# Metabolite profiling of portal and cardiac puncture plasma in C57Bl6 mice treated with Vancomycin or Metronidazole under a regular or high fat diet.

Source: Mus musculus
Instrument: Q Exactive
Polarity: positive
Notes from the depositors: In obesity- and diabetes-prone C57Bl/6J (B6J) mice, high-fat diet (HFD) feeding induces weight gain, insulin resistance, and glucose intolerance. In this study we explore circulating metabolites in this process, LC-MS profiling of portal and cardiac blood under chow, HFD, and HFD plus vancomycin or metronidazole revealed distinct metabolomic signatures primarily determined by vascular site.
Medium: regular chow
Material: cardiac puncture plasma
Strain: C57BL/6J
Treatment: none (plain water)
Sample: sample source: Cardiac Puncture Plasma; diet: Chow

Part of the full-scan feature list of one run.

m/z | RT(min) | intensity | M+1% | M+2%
73.544 | 1.82 | 1.8e5 | - | -
460.266 | 1.82 | 2.6e6 | - | -
245.173 | 1.82 | 1.3e6 | 8 | -
422.235 | 1.82 | 1.2e6 | 25 | -
198.184 | 1.82 | 1.0e6 | - | -
262.171 | 1.82 | 1.0e6 | - | -
267.157 | 1.82 | 9.2e5 | - | -
285.092 | 1.82 | 8.8e5 | - | -
295.115 | 1.82 | 8.5e5 | - | -
208.168 | 1.82 | 8.4e5 | - | -
157.085 | 1.82 | 7.0e5 | - | -
270.168 | 1.82 | 5.6e5 | - | -
462.275 | 1.82 | 4.5e5 | - | -
270.130 | 1.82 | 3.4e5 | - | -
209.176 | 1.82 | 2.6e5 | - | -
302.194 | 1.82 | 2.5e5 | - | -
90.014 | 1.82 | 2.4e5 | - | -
202.143 | 1.82 | 2.3e5 | - | -
193.158 | 1.82 | 2.2e5 | - | -
327.178 | 1.82 | 2.2e5 | - | -
163.147 | 1.82 | 2.0e5 | - | -
131.533 | 1.83 | 6.7e5 | - | -
193.121 | 1.83 | 4.1e5 | - | -
625.260 | 1.83 | 2.6e5 | - | -
211.168 | 1.83 | 2.6e5 | - | -
404.215 | 1.83 | 2.4e5 | - | -
232.026 | 1.83 | 2.3e5 | - | -
254.145 | 1.83 | 2.2e5 | - | -
173.132 | 1.83 | 1.9e5 | - | -
286.163 | 1.83 | 1.2e6 | - | -
611.245 | 1.83 | 7.4e5 | 60 | -
408.220 | 1.83 | 7.2e5 | - | -
191.142 | 1.83 | 5.0e5 | - | -
108.080 | 1.83 | 3.1e5 | - | -
665.239 | 1.83 | 3.0e5 | - | -
293.172 | 1.83 | 2.7e5 | - | -
83.060 | 1.83 | 2.5e5 | - | -
569.325 | 1.83 | 2.1e5 | - | -
391.193 | 1.83 | 2.1e5 | - | -
313.198 | 1.84 | 1.7e6 | - | -
269.135 | 1.84 | 1.7e6 | 17 | -
288.179 | 1.84 | 8.9e5 | - | -
78.802 | 1.84 | 6.8e5 | - | -
209.152 | 1.84 | 6.1e5 | - | -
251.126 | 1.84 | 4.5e5 | - | -
83.084 | 1.84 | 2.4e5 | - | -
237.183 | 1.84 | 2.3e5 | - | -
494.293 | 1.84 | 2.1e5 | - | -
387.188 | 1.84 | 2.0e6 | 22 | -
264.179 | 1.84 | 1.8e6 | - | -
564.370 | 1.84 | 3.8e5 | - | -
157.121 | 1.84 | 3.7e5 | - | -
392.371 | 1.84 | 3.1e5 | - | -
420.220 | 1.84 | 3.1e5 | - | -
299.137 | 1.84 | 2.3e5 | - | -
318.225 | 1.85 | 2.4e6 | 18 | -
295.149 | 1.85 | 1.6e6 | 24 | -
529.334 | 1.85 | 8.4e5 | 36 | -
331.209 | 1.85 | 6.1e5 | - | -
547.344 | 1.85 | 5.9e5 | - | -
480.277 | 1.85 | 5.5e5 | - | -
273.152 | 1.85 | 5.3e5 | - | -
394.204 | 1.85 | 4.5e5 | - | -
317.194 | 1.85 | 4.1e5 | - | -
542.247 | 1.85 | 3.1e5 | - | -
515.318 | 1.85 | 3.0e5 | - | -
478.194 | 1.85 | 2.2e6 | 28 | -
231.158 | 1.85 | 1.5e6 | 16 | -
242.137 | 1.85 | 1.1e6 | 10 | -
373.183 | 1.85 | 7.6e5 | - | -
211.132 | 1.85 | 6.9e5 | - | -
248.184 | 1.85 | 4.6e5 | - | -
139.111 | 1.85 | 3.5e5 | - | -
283.173 | 1.85 | 2.7e5 | - | -
143.069 | 1.85 | 2.0e5 | - | -
272.184 | 1.85 | 2.0e5 | - | -
359.167 | 1.86 | 3.7e5 | - | -
73.264 | 1.86 | 2.6e5 | - | -
494.189 | 1.86 | 2.6e5 | - | -
136.021 | 1.86 | 2.2e5 | - | -
272.147 | 1.86 | 2.1e5 | - | -
347.204 | 1.86 | 2.1e5 | - | -
361.328 | 1.86 | 1.9e5 | - | -
153.090 | 1.86 | 1.4e6 | 12 | -
188.127 | 1.86 | 1.3e6 | - | -
253.142 | 1.86 | 1.1e6 | - | -
442.203 | 1.86 | 5.3e5 | - | -
371.180 | 1.86 | 4.5e5 | - | -
277.141 | 1.86 | 2.6e5 | - | -
345.152 | 1.86 | 2.4e5 | - | -
284.192 | 1.86 | 1.8e5 | - | -
163.111 | 1.86 | 1.8e5 | - | -
240.085 | 1.86 | 1.7e5 | - | -
341.191 | 1.86 | 1.8e6 | 21 | -
197.116 | 1.86 | 7.1e5 | - | -
364.266 | 1.86 | 7.0e5 | - | -
137.095 | 1.86 | 5.6e5 | - | -
243.194 | 1.86 | 5.4e5 | - | -
235.131 | 1.86 | 4.4e5 | - | -
179.106 | 1.86 | 3.5e5 | - | -
